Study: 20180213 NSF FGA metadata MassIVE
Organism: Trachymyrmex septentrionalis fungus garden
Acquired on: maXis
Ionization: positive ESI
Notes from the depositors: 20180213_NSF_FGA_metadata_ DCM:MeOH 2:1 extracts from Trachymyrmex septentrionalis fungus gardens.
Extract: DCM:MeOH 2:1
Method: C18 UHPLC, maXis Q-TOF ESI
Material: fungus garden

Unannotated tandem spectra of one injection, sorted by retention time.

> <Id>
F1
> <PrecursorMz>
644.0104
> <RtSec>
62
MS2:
121.9990 7
333.9547 4
352.0211 4
414.1053 3
477.9901 2
499.9885 5
518.0042 3
540.9228 4
583.6830 5
602.0164 18
603.0643 6
604.3593 3
604.6710 4
609.9717 3
622.0358 9
637.9132 6
640.0015 8
644.0056 100

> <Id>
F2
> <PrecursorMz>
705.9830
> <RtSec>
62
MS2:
269.0066 13
295.9731 14
373.8169 10
386.3493 6
391.9711 9
456.9564 16
506.6825 11
532.0651 8
535.9222 15
539.9986 8
552.7730 12
561.9948 10
562.0439 8
577.9666 12
582.0206 8
587.8540 10
594.9951 14
601.7112 10
602.0305 48
603.0200 18
622.0397 13
644.0029 46
644.5685 14
644.9996 17
677.8945 12
677.9786 9
686.0095 8
705.9836 100

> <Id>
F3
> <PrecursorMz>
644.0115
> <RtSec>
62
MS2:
266.9808 6
268.9822 8
332.9425 7
394.9617 9
394.9885 10
413.9717 6
452.7138 6
455.9897 4
475.9691 6
492.7692 6
520.0164 7
541.9947 6
554.8726 11
562.0268 7
602.0269 52
603.0215 4
604.0471 6
620.0026 4
622.0439 8
644.0080 100

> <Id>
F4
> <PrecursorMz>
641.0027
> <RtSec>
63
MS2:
319.1891 4
320.9932 6
380.8891 3
518.0139 6
519.9937 7
560.9855 6
582.0014 11
601.9593 4
602.0216 100
602.9995 5
604.0120 4
622.0297 6

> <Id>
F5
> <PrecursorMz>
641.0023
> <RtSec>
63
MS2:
196.0912 11
350.8966 6
445.1171 9
448.7703 5
457.9891 11
475.9855 8
486.8848 5
490.7579 9
507.7855 6
517.9987 8
521.8347 6
539.9910 8
541.0854 11
562.0156 5
562.8978 11
582.0073 11
602.0221 100
602.3795 10
603.0150 21
619.9606 6
641.0078 19

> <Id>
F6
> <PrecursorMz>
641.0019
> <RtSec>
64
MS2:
99.9888 10
125.9910 12
274.9149 8
326.9550 4
435.9748 5
455.9964 5
525.0759 4
528.7241 8
540.0095 12
558.0345 8
581.9771 11
582.0112 10
599.9571 6
601.9459 6
602.0213 100
602.2628 3
602.3676 3
602.9474 5
603.0209 10
603.0568 8
605.3965 3
607.4463 3
622.0126 7
637.9567 7

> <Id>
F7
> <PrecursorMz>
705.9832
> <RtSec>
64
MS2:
101.9721 16
190.0875 11
310.9401 9
333.9406 9
502.7472 8
510.8125 5
539.0063 6
540.0100 8
559.9571 8
574.9699 7
575.2034 8
582.0122 9
602.0369 55
603.0317 27
604.0084 5
612.6624 7
643.8818 8
643.9362 5
644.0131 100
645.0342 12
657.9996 7
660.0032 4
668.0065 7
678.0003 6
685.9892 10
690.0193 6
703.9706 7
705.9901 63

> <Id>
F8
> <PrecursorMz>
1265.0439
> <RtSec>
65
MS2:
153.0610 12
353.0003 5
356.8953 7
451.1363 8
465.2062 4
524.7095 8
529.7079 4
537.7064 10
578.5886 3
592.9871 5
623.6528 6
631.4539 5
644.0102 100
644.0812 11
644.1948 9
645.0289 17
649.0655 4
816.4924 6
948.6397 8
1009.7460 6
1016.2927 7
1154.3551 6
1154.6614 6
1165.5017 4
1174.5250 3
1192.6345 9

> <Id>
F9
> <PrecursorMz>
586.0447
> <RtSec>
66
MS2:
175.0371 19
269.9350 16
293.8758 10
307.1027 13
331.9453 13
378.7579 12
393.9709 10
398.8280 6
411.9761 13
414.9663 18
416.0054 12
450.3541 6
455.9420 12
455.9884 10
476.0122 7
558.0156 100
586.0488 23

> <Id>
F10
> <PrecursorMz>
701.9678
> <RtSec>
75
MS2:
321.2703 11
396.9608 7
487.9437 7
493.9518 8
501.8172 7
536.9079 7
543.0594 6
555.9355 6
595.4756 8
602.0233 22
644.0150 100
645.0013 4
682.9759 6
685.9543 7
685.9947 6
693.0251 9

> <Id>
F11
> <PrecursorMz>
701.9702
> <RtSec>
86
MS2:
291.1869 9
341.7822 6
396.8705 5
423.0345 4
436.0456 8
441.8768 3
518.0055 6
540.0027 4
561.9958 6
586.7554 4
602.0113 3
619.9537 8
643.9502 7
644.0096 100
645.0153 5
660.9698 8

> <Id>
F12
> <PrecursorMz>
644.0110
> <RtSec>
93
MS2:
214.9182 10
301.9290 5
309.9506 13
387.9857 12
393.9710 6
455.9971 7
498.8503 8
518.9926 12
521.8931 6
538.0173 9
539.9937 13
582.0143 19
582.2230 10
583.0251 10
597.9654 6
602.0234 70
602.2859 7
603.0327 9
603.9724 7
604.0738 5
604.8668 5
622.0495 17
627.0042 6
637.9620 5
638.0041 11
639.9454 11
639.9789 14
644.0079 100

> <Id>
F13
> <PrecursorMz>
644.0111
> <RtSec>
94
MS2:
191.9663 7
294.9017 5
341.1241 4
373.9691 4
387.2691 3
415.8959 5
435.9940 5
453.9863 6
455.9875 6
456.0599 7
503.8219 4
519.0159 5
538.0476 4
539.9735 2
550.7668 6
564.0051 5
582.0174 16
601.8862 6
602.0192 76
603.0095 3
603.0445 5
634.0877 4
641.0139 7
644.0105 100

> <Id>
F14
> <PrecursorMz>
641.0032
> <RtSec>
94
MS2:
292.9047 13
300.9817 21
310.9952 21
367.8622 18
376.1273 7
451.0757 21
477.8274 11
517.9933 10
520.0014 15
526.9138 9
539.9955 14
546.7094 11
555.0924 17
582.0206 17
595.6627 26
599.9711 16
601.9013 10
601.9492 10
602.0237 100
603.0066 11
603.0433 82
603.9765 12
604.0345 12
623.9971 13
637.9749 15

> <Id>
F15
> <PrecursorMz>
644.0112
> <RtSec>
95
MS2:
140.0646 12
248.9745 9
380.9594 9
393.9688 12
409.9821 8
455.9808 9
540.0132 6
558.0831 6
582.0421 14
599.9476 12
600.0892 8
601.6221 6
601.9453 7
602.0234 70
602.1010 15
602.7991 5
603.0326 23
604.0287 11
618.9724 5
619.9508 11
622.0165 11
639.9554 18
640.9729 17
641.0215 4
644.0148 100

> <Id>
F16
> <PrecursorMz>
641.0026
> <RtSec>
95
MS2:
163.0019 12
186.9970 11
322.9974 5
331.9602 9
353.9565 4
361.1718 5
444.8193 8
457.0002 7
462.7808 4
475.9989 5
479.8482 9
484.8302 5
485.9185 5
512.7395 9
528.6786 6
538.0137 7
540.0088 8
562.0031 6
594.6627 5
602.0234 100
603.0195 9
605.0405 6
619.9777 7
637.9674 8
641.0005 15

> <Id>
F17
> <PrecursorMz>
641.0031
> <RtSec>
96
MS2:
184.9669 4
299.9962 6
354.9103 6
447.8711 3
518.0333 4
520.9800 6
522.8263 4
529.9495 7
540.0551 4
562.0164 6
563.5974 3
581.1389 4
601.9553 4
602.0212 100
602.2014 4
603.0194 4
604.0309 9
622.0223 4
623.0339 5

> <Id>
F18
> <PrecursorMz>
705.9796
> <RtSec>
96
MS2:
163.9537 21
266.9239 13
271.9714 11
315.9648 17
393.9721 15
420.9450 10
455.9817 21
474.1324 11
476.0095 13
490.8140 11
535.9381 8
542.0190 15
582.0187 12
599.2025 8
602.0194 47
603.0292 13
619.9677 9
622.0315 21
644.0069 52
645.0096 20
645.9998 12
660.9789 13
665.9701 10
685.9515 27
685.9880 22
686.9725 13
687.9604 10
705.9825 100

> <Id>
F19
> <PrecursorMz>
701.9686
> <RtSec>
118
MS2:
280.9997 10
474.8823 7
500.2505 8
521.0684 11
532.6451 12
544.9937 7
596.8457 14
602.0208 22
617.8177 8
639.9844 7
644.0152 100
645.0339 5
650.8256 4
660.1943 6
666.0205 12
671.3750 7
685.9995 7
692.9799 8

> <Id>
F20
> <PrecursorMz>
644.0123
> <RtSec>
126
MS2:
188.0052 15
207.9506 9
250.9483 9
267.9348 4
270.9206 8
331.9479 6
334.9601 5
348.9774 9
393.9631 8
455.9942 8
461.9476 5
518.0045 10
519.9999 6
522.0035 7
539.9960 8
554.7745 5
561.9969 6
574.0416 6
575.9558 5
582.0203 9
602.0287 62
603.0391 16
604.0376 4
619.9611 12
622.0180 5
639.9595 5
640.9873 4
644.0107 100

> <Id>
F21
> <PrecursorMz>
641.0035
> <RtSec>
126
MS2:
285.9371 6
309.9871 13
382.8677 6
384.8905 6
455.9429 8
457.0208 4
475.9236 7
488.1564 5
518.0058 5
519.0106 7
520.9936 8
521.9968 7
538.0151 12
540.0278 9
543.0292 5
560.9528 6
561.9950 7
563.0005 5
582.0236 16
597.9687 5
602.0187 100
602.1097 5
603.0259 14
607.2431 5
619.9805 5
622.0322 5
635.9844 5
641.0002 16

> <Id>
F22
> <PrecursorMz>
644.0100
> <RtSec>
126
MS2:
120.9742 9
266.9270 10
353.9535 5
355.9529 7
393.9769 9
398.9701 6
435.9749 4
455.9808 5
476.9681 8
482.0062 9
518.0097 9
519.9949 10
535.9439 8
537.9930 4
539.9929 8
541.9984 8
562.0011 8
563.0185 11
601.1437 5
601.8518 8
602.0270 100
603.0236 15
637.9697 5
639.9740 7
644.0193 93

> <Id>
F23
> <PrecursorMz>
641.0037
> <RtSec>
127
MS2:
120.9815 4
226.9441 9
290.9291 6
297.8761 6
329.0002 7
359.7976 9
385.8098 9
392.8845 6
414.2659 5
481.9239 6
499.9945 4
518.0056 4
539.9890 6
563.0237 7
563.9114 4
564.1994 5
583.0099 7
601.9514 11
602.0242 100
602.9863 7
603.0353 10
603.0591 13
615.1433 9
619.9792 6
622.0284 5
623.0320 5
631.5159 4
640.9985 46

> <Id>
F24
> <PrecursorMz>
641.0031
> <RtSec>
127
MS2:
328.8506 4
339.3043 8
391.1028 6
391.9684 11
392.8623 3
400.1392 3
414.7498 6
416.7579 6
458.9592 14
519.7548 4
536.6848 5
539.9934 11
549.1210 7
551.3363 5
582.0153 5
599.9407 4
599.9847 7
602.0198 100
602.0968 10
603.0306 8
622.0201 6
640.9984 18

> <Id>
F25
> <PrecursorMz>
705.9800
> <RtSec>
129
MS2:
378.8767 11
394.0358 9
433.0372 8
435.9958 10
473.9983 14
495.2296 11
518.2042 12
519.8185 8
575.9625 15
582.0159 12
591.9943 9
592.7783 6
595.9170 8
597.9336 7
601.5990 9
602.0216 63
603.0244 11
604.0428 8
623.0306 7
637.9437 7
639.9783 6
644.0098 100
645.0223 15
657.9814 11
665.9590 5
677.9263 8
685.9750 13
705.9774 67

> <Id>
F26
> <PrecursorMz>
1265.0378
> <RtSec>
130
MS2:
396.9187 6
563.7883 9
613.0502 5
643.9587 12
644.0100 100
645.0161 14
645.1229 4
743.1336 7
858.5630 8
887.9002 5
994.5483 3
1034.5176 4
1064.7999 6

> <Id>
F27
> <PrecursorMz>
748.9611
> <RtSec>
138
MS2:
185.9412 13
205.2637 7
223.7600 13
322.9973 8
540.0142 10
575.0665 7
582.0191 7
583.0128 8
599.9665 12
602.0267 60
629.0427 11
657.9847 8
685.9623 10
695.9456 11
705.9802 100
709.9814 6
711.9081 5
713.9111 13
732.7731 9

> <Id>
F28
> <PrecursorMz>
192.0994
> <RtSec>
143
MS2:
108.0791 25
109.0838 18
115.9735 5
134.0581 16
135.0550 4
149.0806 32
150.0881 54
174.0966 8
177.0756 7
181.0677 7
192.1012 100

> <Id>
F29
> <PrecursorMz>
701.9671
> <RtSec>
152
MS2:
190.9753 13
226.9341 8
266.8547 11
324.2356 7
338.0988 11
362.8022 9
371.0757 11
394.8222 17
443.9664 10
452.9097 7
475.1127 8
477.9868 9
549.0436 10
560.6662 8
582.0485 15
602.0211 10
622.0801 13
624.9955 9
635.5080 6
644.0126 100
645.0201 8
649.9892 11
657.2372 10
659.9971 10
677.9814 15
684.2063 15
696.9624 8
697.9914 9

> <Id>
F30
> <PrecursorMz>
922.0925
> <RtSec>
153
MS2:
301.0177 5
301.0715 100
302.0780 20
303.0632 8
311.1463 4
327.9843 3
335.1231 4
338.0378 3
437.1115 3
454.9858 3
467.9737 3
493.4957 3
535.3735 4
554.4725 5
576.5109 4
600.6360 4
602.0309 3
644.0181 3
659.9662 4
666.2609 3
677.9591 5
764.1356 4
838.0405 4
859.9509 3
